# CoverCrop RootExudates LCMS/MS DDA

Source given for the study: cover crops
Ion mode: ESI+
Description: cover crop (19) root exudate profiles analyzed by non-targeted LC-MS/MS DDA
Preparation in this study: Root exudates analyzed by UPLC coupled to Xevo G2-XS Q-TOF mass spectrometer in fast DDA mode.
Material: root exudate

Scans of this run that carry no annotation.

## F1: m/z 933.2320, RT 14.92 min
229.144:1 340.865:1 478.860:2 591.418:1 665.442:1 717.928:1 765.202:2 795.893:1 797.623:1 879.756:2 892.852:1 892.937:1 906.624:1 933.226:100

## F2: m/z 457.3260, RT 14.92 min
183.063:51 198.086:63 275.104:49 289.103:100 308.934:46 331.133:49 391.025:66

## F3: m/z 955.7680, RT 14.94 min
433.862:2 574.470:2 713.098:1 768.630:4 786.417:2 796.618:3 801.098:2 834.560:2 864.464:2 937.506:1 955.780:100

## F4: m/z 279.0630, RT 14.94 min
154.084:2 173.049:2 201.046:100 202.049:10 202.063:2

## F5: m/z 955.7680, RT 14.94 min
275.001:1 635.266:1 648.934:1 662.386:1 696.846:1 860.187:1 937.634:1 955.758:100

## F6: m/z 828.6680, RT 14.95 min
89.069:1 278.170:2 561.648:2 572.423:2 583.401:3 608.094:2 702.936:4 747.538:2 783.458:2 788.955:3 797.560:2 828.673:100

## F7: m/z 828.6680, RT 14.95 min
191.183:2 244.159:1 249.070:1 278.174:1 485.483:2 540.699:3 573.887:1 613.966:2 716.084:1 782.580:1 813.845:2 826.223:2 828.664:100

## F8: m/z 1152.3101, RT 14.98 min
356.073:54 448.118:39 587.559:48 600.654:43 651.135:39 657.926:67 751.941:61 775.289:41 797.581:37 831.439:43 888.022:100 895.125:67 1070.989:48 1110.986:39

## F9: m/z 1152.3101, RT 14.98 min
100.119:100 375.081:40 446.129:40 533.451:87 581.978:49 597.142:44 674.984:40 697.622:42 722.650:58 750.995:71 799.142:44 802.181:42 1087.111:47

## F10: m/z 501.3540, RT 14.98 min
104.996:61 135.090:100 147.060:43 217.085:68 277.162:48 281.061:100 419.251:48 419.970:73

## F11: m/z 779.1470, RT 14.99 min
223.899:6 475.025:5 590.935:3 687.543:7 693.165:5 712.861:5 738.985:7 743.537:4 779.154:100

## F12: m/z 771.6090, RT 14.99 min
195.100:4 249.109:3 271.150:4 290.237:3 380.448:3 518.101:3 555.300:5 560.911:3 578.360:3 599.417:4 648.932:4 690.944:6 753.286:5 771.613:100

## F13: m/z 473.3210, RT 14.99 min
104.995:38 135.123:45 147.111:44 191.008:44 206.023:44 218.087:33 247.041:35 295.108:53 342.975:100 359.330:65 362.177:47 417.060:36

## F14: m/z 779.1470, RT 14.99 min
281.957:7 388.093:4 507.222:4 524.479:6 551.566:11 643.016:5 699.558:4 709.458:4 779.156:100

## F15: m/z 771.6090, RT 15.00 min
239.025:4 345.165:8 373.155:7 454.939:7 561.364:6 600.520:12 669.579:4 740.148:5 771.611:100

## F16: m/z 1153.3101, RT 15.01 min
253.054:44 440.996:40 449.112:56 580.958:49 743.849:44 919.616:98 1017.913:51 1066.891:47 1131.779:100 1140.013:64

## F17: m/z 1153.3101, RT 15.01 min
431.083:7 763.034:8 831.602:12 834.946:7 1021.996:6 1072.985:7 1134.796:6 1151.761:5 1153.312:100

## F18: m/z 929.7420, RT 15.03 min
134.083:10 221.117:11 269.080:11 357.072:10 377.063:18 468.388:10 495.400:14 599.541:10 706.366:10 776.197:11 842.127:12 892.321:12 929.732:40 929.753:100

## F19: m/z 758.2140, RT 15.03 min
221.086:19 281.052:100 282.053:17 295.102:5 341.019:17 355.071:21 356.072:3 415.041:8 416.044:4 429.088:38 430.093:10 503.108:41 504.107:20 758.223:23

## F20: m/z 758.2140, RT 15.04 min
147.065:4 221.087:14 281.051:100 282.053:15 295.101:3 341.019:12 355.072:16 415.037:14 429.089:41 430.086:7 430.101:5 503.107:40 504.108:14 758.224:25

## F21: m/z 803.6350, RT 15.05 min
361.155:5 432.081:4 432.103:4 467.357:4 470.351:5 604.450:4 624.769:5 631.286:3 663.570:6 758.415:6 803.637:100

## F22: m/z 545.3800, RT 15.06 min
203.034:44 226.941:40 243.011:42 299.167:40 341.187:100 454.299:38 520.819:60

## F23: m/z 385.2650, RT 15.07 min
136.057:100 162.067:60 162.996:38 188.092:46 251.117:35 257.197:35 273.118:46 283.095:52 362.164:46 367.253:58

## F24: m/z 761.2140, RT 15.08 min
281.052:100 282.050:61 283.047:44 284.054:35 342.020:19 429.087:21 430.093:22 431.083:53 432.089:24 504.110:41 505.109:41 506.094:20 506.117:32 761.205:28

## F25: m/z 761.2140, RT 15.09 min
223.077:33 281.052:87 282.049:48 282.063:22 283.053:48 284.051:26 355.072:21 429.093:35 430.092:40 505.108:36 506.103:24 506.122:32 507.110:26 761.225:100

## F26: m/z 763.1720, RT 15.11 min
149.064:4 283.046:4 284.056:3 285.043:3 357.082:3 369.131:2 416.047:2 432.090:2 433.076:4 433.104:2 506.109:3 544.938:3 652.098:3 763.177:100

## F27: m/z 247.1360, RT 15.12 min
83.058:7 83.065:5 107.059:6 124.086:96 124.095:100 125.094:15 141.008:5 148.083:30 148.091:15 165.121:11 166.132:6 173.054:5 201.053:5 207.034:5

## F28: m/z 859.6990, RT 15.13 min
435.168:4 441.301:5 563.462:7 660.847:4 690.228:7 704.538:6 707.485:4 707.868:4 717.617:4 813.939:5 842.636:5 859.696:100

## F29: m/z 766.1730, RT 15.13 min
226.120:5 302.085:7 684.927:5 725.005:18 748.452:8 750.509:13 766.172:100

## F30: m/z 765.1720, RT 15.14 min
283.056:6 384.183:6 385.032:4 485.058:6 508.098:7 509.105:4 513.690:5 523.989:5 544.256:5 629.761:5 681.156:7 750.622:4 751.659:5 765.172:100

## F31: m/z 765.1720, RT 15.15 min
207.140:3 262.024:10 359.065:3 411.180:5 427.254:3 462.908:3 491.043:3 503.129:3 507.110:5 524.339:3 611.475:5 612.747:4 637.385:3 765.181:100

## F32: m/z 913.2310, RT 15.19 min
221.082:45 240.185:48 315.944:45 402.237:55 435.092:45 473.309:48 520.148:95 603.238:100 633.957:48 774.704:83 808.221:100 826.680:57 828.905:57 832.048:75

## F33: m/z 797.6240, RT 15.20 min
111.117:5 327.136:5 341.344:5 437.205:5 511.397:6 545.349:10 608.585:6 625.511:5 714.971:7 751.676:11 769.493:18 770.496:14 797.629:100

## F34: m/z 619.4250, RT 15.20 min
69.068:80 219.064:70 249.052:63 271.051:80 292.126:90 299.967:63 376.064:60 494.207:100 549.264:97 565.267:90 601.309:60

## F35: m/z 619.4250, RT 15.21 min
307.264:5 315.049:7 341.260:5 363.310:4 383.100:4 464.807:15 467.112:5 470.960:4 619.434:100

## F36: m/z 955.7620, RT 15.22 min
341.193:4 444.369:4 561.358:7 647.801:6 670.576:4 674.722:4 756.935:4 809.122:4 955.754:100

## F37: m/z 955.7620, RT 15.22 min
515.444:27 677.354:41 682.992:24 700.660:32 797.628:24 820.466:36 837.824:32 892.536:100 928.561:28

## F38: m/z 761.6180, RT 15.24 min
281.055:4 282.050:3 283.052:4 283.066:5 284.047:4 284.057:4 432.096:3 433.066:3 503.112:2 504.119:2 614.290:3 715.458:4 743.727:3 761.629:100

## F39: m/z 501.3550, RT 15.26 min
135.087:33 245.078:29 247.138:32 273.102:30 279.144:32 281.061:35 295.179:100 295.188:79 331.099:59 415.190:38 457.293:41 484.457:40

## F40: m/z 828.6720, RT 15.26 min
233.056:8 408.135:8 408.792:8 421.993:8 457.066:7 519.147:7 573.465:17 574.812:8 744.952:9 761.618:11 761.639:9 762.604:22 771.619:7 828.670:100

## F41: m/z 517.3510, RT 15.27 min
305.219:46 355.152:32 435.964:23 447.409:32 472.354:36 472.382:100 500.260:26

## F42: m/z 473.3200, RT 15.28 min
119.082:39 183.009:100 241.078:35 244.103:47 257.046:73 287.077:41 305.159:35 446.247:82 457.906:45

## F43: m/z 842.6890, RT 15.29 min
373.250:10 391.218:11 627.365:11 698.499:11 791.299:14 842.698:100

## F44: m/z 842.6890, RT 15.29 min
101.100:5 107.971:6 243.944:5 294.086:4 312.764:4 375.306:9 463.128:5 512.458:7 558.417:7 576.277:5 739.461:8 798.411:9 802.963:5 842.688:100

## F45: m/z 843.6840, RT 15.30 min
300.168:6 326.950:8 496.325:7 613.408:6 614.461:6 645.954:7 689.327:6 762.924:6 781.622:5 817.459:7 843.680:100

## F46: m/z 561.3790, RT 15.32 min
156.951:11 205.078:8 208.890:12 215.181:23 283.058:11 287.969:9 306.963:9 365.222:12 388.660:10 430.242:8 460.543:10 489.378:8 557.127:9 561.384:100

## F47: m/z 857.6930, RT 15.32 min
118.972:63 182.094:69 298.213:63 356.144:75 409.164:56 577.999:56 633.402:100 657.511:56 821.858:69 842.774:56

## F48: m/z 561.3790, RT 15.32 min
172.973:72 177.085:80 285.141:96 301.054:80 307.046:80 331.181:100 430.241:84 438.942:72 475.000:72 498.361:100 521.041:76 527.351:76

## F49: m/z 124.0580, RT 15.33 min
52.020:21 53.040:30 83.057:42 83.064:100 84.061:26 91.053:26 107.058:51 107.066:20 109.063:23 109.090:32

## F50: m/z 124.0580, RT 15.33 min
83.054:16 83.061:45 83.066:100 107.058:38 107.071:9 109.052:9

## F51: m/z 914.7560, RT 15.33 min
347.262:8 510.979:6 563.158:5 617.526:5 788.696:5 914.750:100

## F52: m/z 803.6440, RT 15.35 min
336.898:100 337.093:75 482.872:88 607.568:79 628.883:83 753.016:96 784.334:88

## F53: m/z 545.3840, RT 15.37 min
289.074:60 361.228:80 454.279:70 458.394:87 461.227:67 464.188:100 483.215:63 500.307:70

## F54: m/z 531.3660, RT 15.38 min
286.922:53 305.137:94 311.013:100 415.239:59 515.979:71

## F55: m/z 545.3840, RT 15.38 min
107.961:69 122.950:81 176.147:100 464.952:69

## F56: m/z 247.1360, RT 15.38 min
83.056:2 107.061:11 124.087:100 125.090:7 148.089:15 165.118:3 180.103:3 190.111:2 201.032:2 207.032:4 217.189:2 232.121:2

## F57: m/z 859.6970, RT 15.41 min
141.087:6 289.998:8 338.069:7 427.256:7 441.300:11 442.313:6 838.525:8 859.689:100

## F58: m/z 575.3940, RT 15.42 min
89.063:75 221.231:100 250.858:75 259.096:79 404.972:83 535.437:83 541.540:83

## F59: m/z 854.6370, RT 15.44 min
223.089:5 523.235:6 666.070:6 687.638:5 795.698:5 848.292:5 854.633:100

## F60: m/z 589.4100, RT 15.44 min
107.968:89 217.085:89 411.016:74 548.546:67 549.418:100

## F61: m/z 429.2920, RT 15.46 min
147.065:53 148.921:56 224.116:58 261.121:78 273.315:53 285.111:100 291.175:58 312.291:53 339.961:83 347.390:81

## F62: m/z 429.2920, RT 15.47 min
174.067:77 183.100:58 260.163:84 261.127:58 296.174:58 301.094:65 302.102:58 363.313:74 411.287:100

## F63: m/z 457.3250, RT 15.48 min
243.099:83 303.215:75 388.224:100

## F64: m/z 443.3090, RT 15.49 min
230.154:43 235.132:37 239.767:47 265.139:37 275.127:96 317.216:82 354.141:100 361.110:84 367.731:63 396.292:41 397.196:43

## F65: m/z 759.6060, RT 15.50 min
189.053:5 223.137:12 281.052:18 282.046:8 283.032:5 341.006:4 343.018:5 343.029:5 355.086:6 479.069:6 503.413:6 504.109:6 575.439:5 759.605:100

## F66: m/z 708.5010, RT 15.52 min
269.833:5 492.419:4 496.268:3 517.105:3 551.330:22 607.396:61 607.424:4 608.402:24 624.960:3 662.426:3 663.454:100 664.457:53 665.474:4 708.491:13

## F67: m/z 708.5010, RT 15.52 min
495.264:5 551.326:13 552.319:6 552.337:7 607.385:45 607.411:29 608.373:12 608.400:31 608.427:4 663.453:100 663.472:36 664.454:66 667.967:17 708.511:9

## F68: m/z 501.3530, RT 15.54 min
141.075:17 221.159:18 277.161:14 281.058:18 292.032:13 319.131:14 419.973:18 424.065:18 461.264:39 483.257:17 491.975:14 501.355:100

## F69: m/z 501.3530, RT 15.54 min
133.069:23 135.076:17 135.083:23 135.129:15 165.038:23 225.075:15 229.050:17 246.109:15 295.162:32 315.171:100 331.192:15 455.229:17 491.947:26

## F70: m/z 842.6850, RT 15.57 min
292.180:4 293.194:2 442.153:2 538.848:5 591.481:2 604.944:3 757.961:2 781.553:2 842.686:100

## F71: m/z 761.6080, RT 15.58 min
55.048:23 100.115:24 173.080:22 233.184:45 335.212:27 472.103:100 494.327:23 505.115:22 507.107:37 607.404:22 652.446:28 663.448:21 663.465:21 670.467:23

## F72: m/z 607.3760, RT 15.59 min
107.952:9 215.996:5 231.060:11 293.924:6 297.165:6 452.307:7 495.270:100 496.254:7 496.275:31 526.936:7 534.338:9 551.328:63 551.355:17 552.332:19

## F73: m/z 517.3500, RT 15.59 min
123.048:27 151.093:16 246.000:19 296.988:19 314.088:36 363.170:20 392.932:21 418.256:16 458.278:19 517.342:100

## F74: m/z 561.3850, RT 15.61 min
150.134:33 195.128:30 325.134:44 341.094:28 380.952:28 401.258:34 439.150:100 479.148:33 554.905:42

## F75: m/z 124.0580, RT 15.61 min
83.060:100 83.068:16 84.066:12 95.058:8 107.060:37

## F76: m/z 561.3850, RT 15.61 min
195.120:100 357.204:49 390.422:68 417.291:68 438.851:54 461.366:86 489.343:49 545.205:100

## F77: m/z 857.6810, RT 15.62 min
161.129:5 436.976:8 473.184:4 498.136:6 527.949:5 579.292:6 785.551:7 829.623:7 857.670:100

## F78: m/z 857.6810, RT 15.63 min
175.130:100 267.025:79 363.256:64 505.336:71 545.387:71 548.933:100 612.914:79 629.413:71 790.535:68 797.557:89 844.056:71

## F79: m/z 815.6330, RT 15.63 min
148.964:9 372.198:5 595.016:6 731.218:6 779.502:5 813.328:5 815.643:100

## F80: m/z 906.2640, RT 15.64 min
221.086:35 222.088:14 281.053:15 295.112:6 341.039:7 355.074:62 429.089:100 430.089:24 430.103:13 505.863:9 603.448:6 656.364:9 721.468:7 906.269:32

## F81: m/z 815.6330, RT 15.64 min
203.107:4 269.147:7 284.204:5 297.280:3 575.220:7 753.706:3 801.219:3 815.641:100

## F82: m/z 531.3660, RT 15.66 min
121.953:100 123.114:36 131.044:48 243.947:46 273.093:36 354.973:38 379.009:48

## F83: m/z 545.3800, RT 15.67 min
127.074:30 134.062:27 219.149:65 537.381:100

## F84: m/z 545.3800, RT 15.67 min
89.056:73 503.497:100

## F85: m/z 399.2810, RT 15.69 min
101.029:100 161.055:45 175.028:50 192.101:50 229.147:57 271.213:72 315.165:75 353.902:50 370.263:60 371.165:45 381.188:50

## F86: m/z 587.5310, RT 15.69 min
171.082:46 189.052:61 290.200:63 302.069:63 471.463:49 561.310:46 578.783:100

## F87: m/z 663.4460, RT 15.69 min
263.104:8 409.029:9 424.995:9 495.250:5 495.276:7 520.447:7 551.334:57 552.339:7 563.396:8 564.131:12 607.367:10 607.394:33 608.391:11 663.455:100

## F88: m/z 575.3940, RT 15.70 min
97.100:29 161.133:100 226.943:29 283.179:51 321.128:34 392.135:46 417.293:59 432.233:80

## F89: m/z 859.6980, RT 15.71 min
148.956:6 198.124:5 232.100:9 337.236:5 403.330:5 441.298:6 442.329:11 443.052:5 589.482:6 688.221:5 859.698:100

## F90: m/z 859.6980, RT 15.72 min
198.129:9 233.179:6 273.071:5 336.219:6 428.336:7 441.296:9 603.455:5 627.438:5 806.873:5 819.008:5 853.947:10 859.706:100

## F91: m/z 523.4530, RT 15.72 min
127.152:100 133.109:73 201.123:67 221.044:77 253.070:70 307.064:70 376.027:77 397.808:60 408.208:60 441.943:80
